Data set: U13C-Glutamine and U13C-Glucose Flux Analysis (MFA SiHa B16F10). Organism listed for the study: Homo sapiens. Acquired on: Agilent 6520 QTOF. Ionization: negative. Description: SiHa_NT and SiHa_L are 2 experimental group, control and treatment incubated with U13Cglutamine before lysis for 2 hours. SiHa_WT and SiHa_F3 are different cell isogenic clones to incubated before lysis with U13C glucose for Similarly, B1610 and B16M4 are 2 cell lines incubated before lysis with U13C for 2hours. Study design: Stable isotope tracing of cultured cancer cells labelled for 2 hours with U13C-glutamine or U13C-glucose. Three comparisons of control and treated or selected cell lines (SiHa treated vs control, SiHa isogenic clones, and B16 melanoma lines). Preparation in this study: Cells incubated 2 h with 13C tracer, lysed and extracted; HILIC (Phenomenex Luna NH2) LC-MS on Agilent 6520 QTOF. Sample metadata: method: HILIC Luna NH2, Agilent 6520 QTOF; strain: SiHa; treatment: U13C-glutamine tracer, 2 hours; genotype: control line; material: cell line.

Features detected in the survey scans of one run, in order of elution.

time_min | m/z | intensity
19.17 | 128.036 | 2.4e3
19.17 | 423.039 | 2.4e3
19.17 | 176.931 | 2.1e3
19.17 | 146.043 | 2.0e3
19.17 | 177.033 | 1.3e3
19.17 | 417.956 | 1.1e3
19.17 | 128.070 | 1.0e3
19.17 | 110.026 | 1.0e3
19.18 | 380.004 | 2.1e3
19.18 | 501.840 | 1.0e3
19.20 | 192.950 | 2.4e3
19.20 | 501.016 | 1.4e3
19.20 | 330.095 | 1.3e3
19.20 | 198.956 | 1.3e3
19.20 | 211.013 | 1.3e3
19.20 | 579.988 | 1.2e3
19.20 | 983.008 | 1.1e3
19.22 | 395.973 | 2.8e3
19.22 | 324.076 | 2.0e3
19.22 | 579.992 | 1.6e3
19.22 | 867.359 | 1.3e3
19.23 | 284.042 | 3.2e3
19.23 | 425.038 | 2.1e3
19.23 | 250.503 | 1.6e3
19.23 | 330.999 | 1.1e3
19.23 | 327.061 | 1.0e3
19.25 | 211.516 | 2.3e3
19.25 | 447.275 | 1.7e3
19.25 | 304.169 | 1.3e3
19.25 | 258.060 | 1.0e3
19.27 | 419.087 | 1.7e3
19.27 | 413.824 | 1.6e3
19.27 | 413.874 | 1.5e3
19.27 | 190.902 | 1.1e3
19.28 | 176.929 | 2.1e3
19.28 | 457.829 | 1.3e3
19.30 | 255.233 | 1.3e3
19.30 | 956.975 | 1.3e3
19.30 | 461.291 | 1.2e3
19.30 | 880.022 | 1.2e3
19.32 | 275.107 | 1.3e3
19.32 | 141.019 | 1.3e3
19.33 | 433.294 | 2.0e3
19.33 | 408.818 | 1.0e3
19.35 | 403.557 | 1.1e3
19.35 | 577.566 | 1.0e3
19.37 | 337.063 | 1.0e3
19.38 | 311.089 | 1.8e3
19.38 | 475.304 | 1.4e3
19.38 | 252.870 | 1.2e3
19.38 | 345.014 | 1.2e3
19.38 | 215.912 | 1.1e3
19.40 | 249.017 | 1.6e3
19.40 | 275.880 | 1.5e3
19.40 | 344.030 | 1.5e3
19.42 | 376.945 | 1.8e3
19.42 | 442.870 | 1.6e3
19.45 | 368.804 | 1.6e3
19.47 | 254.959 | 1.8e3
19.47 | 196.058 | 1.1e3
19.47 | 356.995 | 1.1e3
19.48 | 196.994 | 1.5e3
19.50 | 192.070 | 1.6e3
19.50 | 296.883 | 1.4e3
19.50 | 426.023 | 1.1e3
19.50 | 216.918 | 1.0e3
19.50 | 437.973 | 1.0e3
19.52 | 431.834 | 1.4e3
19.52 | 195.906 | 1.1e3
19.52 | 146.033 | 1.1e3
19.53 | 459.308 | 1.4e3
19.53 | 408.826 | 1.2e3
19.55 | 364.890 | 1.9e3
19.55 | 271.100 | 1.5e3
19.55 | 358.877 | 1.1e3
19.57 | 254.903 | 1.9e3
19.57 | 176.982 | 1.8e3
19.57 | 332.873 | 1.2e3
19.57 | 287.914 | 1.1e3
19.58 | 250.867 | 1.0e3
19.60 | 276.927 | 1.0e3
19.62 | 308.839 | 2.9e3
19.62 | 271.881 | 2.3e3
19.62 | 176.979 | 1.4e3
19.62 | 193.053 | 1.2e3
19.63 | 368.803 | 1.4e3
19.65 | 211.913 | 1.9e3
19.65 | 983.001 | 1.5e3
19.65 | 271.097 | 1.5e3
19.65 | 252.870 | 1.3e3
19.65 | 691.976 | 1.1e3
19.65 | 216.915 | 1.1e3
19.67 | 514.946 | 1.4e3
19.67 | 265.007 | 1.2e3
19.67 | 275.105 | 1.1e3
19.68 | 519.995 | 1.3e3
19.68 | 491.800 | 1.1e3
19.70 | 479.977 | 1.6e3
19.72 | 177.035 | 1.7e3
19.72 | 236.863 | 1.5e3
19.72 | 404.232 | 1.0e3
19.73 | 413.856 | 2.2e3
19.73 | 211.917 | 1.5e3
19.75 | 249.017 | 1.6e3
19.75 | 318.150 | 1.0e3
19.77 | 344.035 | 1.3e3
19.77 | 390.963 | 1.1e3
19.77 | 392.846 | 1.0e3
19.78 | 311.094 | 2.2e3
19.78 | 146.036 | 1.1e3
19.78 | 250.870 | 1.1e3
19.78 | 190.901 | 1.1e3
19.78 | 595.789 | 1.1e3
19.80 | 308.837 | 2.1e3
19.80 | 350.855 | 1.7e3
19.82 | 356.848 | 1.2e3
19.82 | 596.801 | 1.1e3
19.83 | 382.549 | 1.9e3
19.85 | 176.926 | 2.3e3
19.85 | 116.928 | 1.4e3
19.87 | 276.878 | 1.8e3
19.88 | 372.039 | 2.0e3
19.88 | 264.008 | 1.9e3
19.88 | 744.083 | 1.4e3
19.90 | 432.831 | 1.6e3
19.90 | 275.109 | 1.4e3
19.90 | 397.038 | 1.0e3
19.92 | 550.767 | 1.4e3
19.92 | 373.863 | 1.2e3
19.93 | 271.880 | 1.9e3
19.95 | 254.962 | 1.7e3
19.95 | 340.898 | 1.0e3
19.97 | 308.077 | 3.3e3
19.97 | 330.899 | 3.1e3
19.97 | 475.307 | 1.3e3
19.97 | 408.823 | 1.3e3
19.98 | 272.090 | 2.2e3
19.98 | 211.915 | 1.9e3
19.98 | 275.105 | 1.4e3
19.98 | 595.791 | 1.2e3
19.98 | 332.874 | 1.2e3
19.98 | 492.800 | 1.1e3
19.98 | 461.289 | 1.1e3
19.98 | 432.267 | 1.0e3
20.00 | 168.964 | 1.4e3
20.00 | 1041.035 | 1.3e3
20.00 | 491.796 | 1.3e3
20.00 | 358.880 | 1.1e3
20.00 | 655.792 | 1.0e3
20.00 | 320.887 | 1.0e3
20.02 | 176.979 | 1.5e3
20.02 | 193.054 | 1.3e3
20.03 | 176.930 | 2.4e3
20.03 | 235.110 | 1.0e3
20.05 | 473.286 | 1.1e3
20.07 | 452.824 | 1.1e3
20.07 | 658.790 | 1.0e3
20.10 | 176.983 | 1.6e3
20.12 | 596.810 | 1.7e3
20.12 | 235.111 | 1.2e3
20.12 | 340.992 | 1.0e3
20.13 | 449.105 | 2.3e3
20.13 | 348.855 | 2.3e3
20.13 | 368.808 | 1.4e3
20.15 | 436.970 | 2.8e3
20.15 | 449.290 | 1.9e3
20.15 | 175.957 | 1.2e3
20.15 | 304.169 | 1.1e3
20.17 | 314.888 | 1.3e3
20.18 | 554.817 | 1.5e3
20.18 | 330.995 | 1.3e3
20.20 | 146.032 | 1.1e3
20.22 | 693.731 | 1.7e3
20.22 | 198.955 | 1.4e3
20.22 | 492.797 | 1.2e3
20.22 | 309.085 | 1.1e3
20.22 | 381.910 | 1.1e3
20.22 | 193.904 | 1.0e3
20.23 | 374.856 | 2.3e3
20.23 | 275.882 | 2.3e3
20.25 | 514.946 | 1.3e3
20.25 | 330.992 | 1.3e3
20.25 | 273.013 | 1.1e3
20.27 | 174.059 | 2.4e3
20.27 | 271.882 | 1.9e3
20.27 | 403.556 | 1.6e3
20.27 | 233.042 | 1.6e3
20.27 | 658.788 | 1.3e3
20.27 | 871.303 | 1.1e3
20.28 | 379.913 | 1.9e3
20.28 | 193.056 | 1.2e3
20.30 | 580.816 | 3.0e3
20.30 | 432.832 | 2.0e3
20.30 | 553.818 | 1.6e3
20.30 | 312.837 | 1.2e3
20.30 | 551.818 | 1.1e3
20.30 | 368.804 | 1.0e3
20.32 | 211.914 | 1.6e3
20.32 | 491.802 | 1.3e3
20.32 | 288.906 | 1.1e3
